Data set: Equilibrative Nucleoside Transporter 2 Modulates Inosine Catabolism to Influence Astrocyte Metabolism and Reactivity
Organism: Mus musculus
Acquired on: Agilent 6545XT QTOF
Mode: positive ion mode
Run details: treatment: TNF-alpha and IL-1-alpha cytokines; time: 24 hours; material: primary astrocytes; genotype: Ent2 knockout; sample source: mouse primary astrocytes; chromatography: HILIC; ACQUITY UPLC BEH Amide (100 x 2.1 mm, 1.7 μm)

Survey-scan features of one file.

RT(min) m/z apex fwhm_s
7.73 320.874 2.8e2 5
7.74 712.220 8.2e2 4
7.74 712.507 8.1e2 3
7.74 712.793 3.3e2 2
7.74 125.071 3.2e2 10
7.75 119.087 4.4e2 7
7.75 623.567 3.0e2 3
7.76 116.071 4.2e2 22
7.76 229.154 2.9e2 4
7.77 153.138 5.3e2 54
7.77 251.982 3.4e2 10
7.81 206.653 6.6e2 15
7.81 714.812 2.8e2 3
7.81 121.064 2.6e2 3
7.82 857.270 3.1e2 5
7.82 115.076 3.0e2 5
7.86 129.102 4.1e2 12
7.86 156.147 2.9e2 6
7.87 109.064 4.9e2 6
7.87 142.142 2.7e2 3
7.91 714.807 4.1e2 5
7.91 137.097 4.1e2 14
7.91 143.154 2.9e2 15
7.92 124.076 3.6e2 4
7.92 152.070 3.4e2 16
7.93 130.142 4.2e2 53
7.93 119.087 3.3e2 7
7.94 195.122 2.7e2 7
7.95 109.065 3.7e2 5
7.95 108.044 2.8e2 7
7.95 142.142 2.7e2 3
7.96 101.060 4.7e2 11
7.96 121.040 3.0e2 10
7.97 857.770 3.6e2 13
7.97 781.609 3.2e2 3
7.98 147.169 4.7e2 29
7.98 125.071 3.6e2 13
7.99 121.064 3.3e2 6
8.01 108.081 3.6e2 9
8.02 320.874 2.7e2 8
8.03 714.728 9.9e2 20
8.03 857.270 7.1e2 16
8.03 781.703 3.4e2 4
8.04 714.895 6.6e2 14
8.04 1071.460 6.0e2 21
8.04 955.187 5.9e2 19
8.04 132.076 3.0e2 3
8.04 123.055 2.7e2 8
8.06 952.633 1.6e3 23
8.06 953.079 5.7e2 21
8.06 857.170 4.4e2 17
8.06 952.521 1.6e3 18
8.06 779.338 7.7e2 12
8.06 952.187 4.0e2 17
8.07 714.560 8.4e2 19
8.07 124.076 4.3e2 2
8.07 425.362 3.0e2 5
8.08 952.856 1.1e3 22
8.08 955.075 6.0e2 22
8.08 953.190 4.0e2 4
8.08 128.070 3.7e2 30
8.09 952.411 1.3e3 17
8.09 857.371 8.5e2 15
8.09 714.477 5.8e2 13
8.09 156.961 2.7e2 7
8.09 195.138 2.6e2 6
8.10 1071.586 5.8e2 19
8.10 779.975 5.7e2 15
8.10 1071.710 5.1e2 18
8.10 1071.963 3.2e2 3
8.11 779.429 1.2e3 20
8.11 954.965 6.0e2 21
8.11 781.518 5.7e2 9
8.11 781.699 4.5e2 10
8.11 955.297 4.4e2 10
8.11 94.065 3.4e2 5
8.11 715.062 4.2e2 3
8.11 119.087 3.1e2 13
8.12 779.793 1.2e3 19
8.12 952.298 9.7e2 17
8.12 714.644 9.5e2 19
8.13 857.572 7.0e2 19
8.13 952.967 6.4e2 26
8.13 954.852 5.2e2 20
8.13 716.644 3.9e2 6
8.14 857.670 6.6e2 13
8.14 779.245 4.4e2 20
8.14 781.608 4.1e2 14
8.15 183.102 2.9e2 13
8.16 108.044 2.4e2 3
8.16 952.745 1.2e3 25
8.16 1071.335 5.7e2 22
8.16 909.715 4.0e2 5
8.16 910.273 3.7e2 6
8.16 781.335 3.4e2 4
8.16 142.122 2.8e2 2
8.17 84.045 5.1e2 274
8.17 129.102 4.3e2 24
8.17 99.099 3.1e2 9
8.18 857.471 7.6e2 14
8.18 714.979 5.7e2 6
8.18 715.065 4.2e2 2
8.18 111.044 2.9e2 12
8.18 819.147 2.7e2 4
8.19 779.885 9.0e2 23
8.20 909.939 4.3e2 9
8.20 124.076 3.9e2 8
8.21 910.164 4.0e2 8
8.22 909.829 6.4e2 8
8.22 125.071 3.0e2 8
8.22 954.740 3.0e2 3
8.22 156.962 2.7e2 4
8.23 375.097 3.8e2 5
8.24 910.052 5.6e2 11
8.24 315.239 4.5e2 9
8.24 152.070 3.7e2 11
8.24 101.060 3.2e2 8
8.24 182.082 3.0e2 7
8.26 100.076 4.5e2 18
8.26 781.518 4.2e2 8
8.26 116.071 3.7e2 12
8.26 123.055 3.0e2 6
8.26 83.050 2.8e2 5
8.26 136.062 5.0e2 158
8.26 714.474 4.1e2 6
8.26 137.097 2.7e2 4
8.27 250.987 4.4e2 59
8.27 79.054 3.5e2 7
8.27 251.982 3.0e2 16
8.27 320.873 2.8e2 5
8.28 125.071 3.0e2 17
8.29 109.065 3.7e2 7
8.30 147.169 3.2e2 10
8.30 447.344 2.8e2 2
8.31 132.076 2.7e2 8
8.31 121.040 2.7e2 2
8.31 661.751 3.9e2 2
8.33 708.945 4.1e2 5
8.34 124.076 3.9e2 5
8.34 763.479 3.9e2 7
8.34 156.139 3.2e2 8
8.35 902.202 7.9e2 11
8.35 901.929 1.0e3 12
8.35 73.085 3.9e2 5
8.35 115.076 3.7e2 22
8.35 413.264 3.3e2 9
8.36 182.081 3.3e2 4
8.37 827.102 5.1e2 10
8.37 994.115 3.8e2 6
8.38 992.019 8.2e2 15
8.38 708.875 4.8e2 9
8.38 992.422 4.7e2 14
8.38 709.020 3.8e2 7
8.39 991.820 5.9e2 13
8.39 763.325 4.1e2 21
8.39 763.172 3.2e2 4
8.39 661.883 3.1e2 3
8.39 661.822 3.1e2 5
8.40 902.020 1.1e3 11
8.40 992.121 8.2e2 14
8.40 902.111 8.0e2 17
8.40 111.080 5.8e2 82
8.40 901.748 5.7e2 16
8.40 763.556 5.2e2 10
8.40 901.653 4.5e2 4
8.40 119.087 3.6e2 11
8.40 337.141 2.7e2 5
8.40 826.851 6.1e2 12
8.40 904.109 3.3e2 4
8.40 101.060 3.3e2 11
8.40 143.154 3.3e2 16
8.40 902.380 3.1e2 7
8.41 901.836 9.8e2 12
8.41 992.222 6.9e2 15
8.41 763.248 6.4e2 13
8.41 994.218 3.1e2 7
8.42 991.920 7.3e2 14
8.42 826.685 3.7e2 8
8.43 153.091 4.3e2 62
8.43 165.054 3.1e2 12
8.43 991.718 2.6e2 9
8.44 139.075 4.4e2 78
8.44 116.071 3.4e2 11
8.44 251.982 2.9e2 19
8.45 902.291 6.0e2 10
8.45 112.077 3.4e2 8
8.45 826.935 6.0e2 21
8.45 99.100 2.6e2 6
8.46 827.019 5.7e2 15
8.46 827.186 4.9e2 8
8.47 156.139 3.3e2 2
8.47 320.873 2.6e2 6
8.48 826.769 5.6e2 19
8.48 124.076 4.0e2 19
8.49 708.944 4.0e2 4
8.49 94.065 3.4e2 3
8.51 123.117 3.0e2 7
8.52 182.081 2.8e2 10
8.55 129.102 3.2e2 7
8.55 175.119 3.2e2 5
